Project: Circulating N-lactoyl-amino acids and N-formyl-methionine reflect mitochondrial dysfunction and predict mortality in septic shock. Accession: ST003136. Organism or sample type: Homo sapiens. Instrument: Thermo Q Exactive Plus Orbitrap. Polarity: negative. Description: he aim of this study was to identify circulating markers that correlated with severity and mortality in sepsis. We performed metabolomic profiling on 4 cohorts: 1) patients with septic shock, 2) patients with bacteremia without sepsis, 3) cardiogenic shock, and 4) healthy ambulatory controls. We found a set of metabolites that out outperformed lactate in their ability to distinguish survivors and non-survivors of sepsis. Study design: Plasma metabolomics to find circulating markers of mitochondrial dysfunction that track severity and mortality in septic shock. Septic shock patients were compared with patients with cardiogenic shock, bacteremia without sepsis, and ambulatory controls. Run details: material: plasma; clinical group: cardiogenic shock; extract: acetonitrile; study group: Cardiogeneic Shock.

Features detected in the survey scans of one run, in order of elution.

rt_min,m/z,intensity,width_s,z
2.61,172.098,7.5e4,11,-
2.61,198.966,6.5e4,10,-
2.61,265.145,6.1e4,14,-
2.61,169.087,6.0e4,17,-
2.61,135.030,5.9e4,16,-
2.61,114.934,5.8e4,17,-
2.61,101.007,5.6e4,10,-
2.61,227.093,5.4e4,15,-
2.61,183.066,5.3e4,13,-
2.61,188.940,5.3e4,17,-
2.61,263.150,5.3e4,10,-
2.61,115.945,5.0e4,14,-
2.61,195.115,5.0e4,9,-
2.61,168.067,4.9e4,15,-
2.61,139.007,4.9e4,11,-
2.61,185.082,4.8e4,15,-
2.61,270.943,4.6e4,15,-
2.61,158.046,4.5e4,13,-
2.61,200.987,4.4e4,13,-
2.61,161.056,4.2e4,11,-
2.61,108.022,3.8e4,13,-
2.61,141.056,3.8e4,28,-
2.61,90.028,3.6e4,21,-
2.61,127.077,3.5e4,18,-
2.61,204.914,3.5e4,18,-
2.61,179.035,3.4e4,13,-
2.61,120.017,3.4e4,6,-
2.61,182.082,3.3e4,6,-
2.63,232.029,7.8e5,11,1
2.63,149.028,5.3e5,11,-
2.63,131.035,2.8e5,32,-
2.63,367.104,2.8e5,13,1
2.63,192.067,2.7e5,11,1
2.63,118.041,2.6e5,32,-
2.63,446.292,1.9e5,13,1
2.63,92.023,1.6e5,22,-
2.63,112.004,1.6e5,9,-
2.63,173.082,1.3e5,10,-
2.63,165.092,1.2e5,23,-
2.63,136.052,1.2e5,32,-
2.63,199.098,9.8e4,11,-
2.63,189.113,9.4e4,11,-
2.63,216.034,8.0e4,11,-
2.63,158.950,7.1e4,13,-
2.63,245.093,6.9e4,13,-
2.63,214.145,6.7e4,11,-
2.63,530.311,6.4e4,14,-
2.63,283.109,6.1e4,11,-
2.63,225.077,5.9e4,11,-
2.63,127.999,5.9e4,15,-
2.63,179.071,5.6e4,10,-
2.63,166.051,5.5e4,13,-
2.63,183.061,5.5e4,18,-
2.63,87.005,5.2e4,18,-
2.63,201.113,5.2e4,14,-
2.63,181.087,4.3e4,25,-
2.63,282.252,4.0e4,35,-
2.63,186.114,3.9e4,9,-
2.63,116.063,3.8e4,10,-
2.63,297.171,3.6e4,19,-
2.63,237.062,3.3e4,23,-
2.63,126.020,3.3e4,52,-
2.66,87.036,1.9e5,11,-
2.66,187.061,1.2e5,18,-
2.66,117.929,1.0e5,19,-
2.66,86.983,9.4e4,14,-
2.66,261.088,8.1e4,13,-
2.66,203.129,7.3e4,13,-
2.66,154.062,6.2e4,20,-
2.66,180.034,5.9e4,11,-
2.66,105.020,5.5e4,14,-
2.66,470.289,5.3e4,13,-
2.66,87.013,5.2e4,10,-
2.66,571.345,5.0e4,32,-
2.66,187.098,4.7e4,37,-
2.66,89.043,4.6e4,19,-
2.66,144.067,3.7e4,49,-
2.66,239.023,3.3e4,9,-
2.68,213.018,5.0e5,11,1
2.68,256.967,2.5e5,17,-
2.68,219.038,2.4e5,11,-
2.68,137.036,1.7e5,13,-
2.68,149.046,1.1e5,18,-
2.68,190.994,1.1e5,28,-
2.68,171.067,8.0e4,22,-
2.68,117.015,7.6e4,13,-
2.68,213.078,7.1e4,24,-
2.68,208.935,6.1e4,14,-
2.68,265.057,3.8e4,17,-
2.68,151.993,3.7e4,26,-
2.68,219.124,3.3e4,9,-
2.70,258.965,2.3e5,18,-
2.70,96.970,1.7e5,13,-
2.70,84.009,1.6e5,44,-
2.70,197.032,1.5e5,15,-
2.70,264.985,1.3e5,15,-
2.70,262.987,1.3e5,14,-
2.70,140.047,1.2e5,13,-
2.70,90.016,1.2e5,8,-
2.70,194.004,7.1e4,27,-
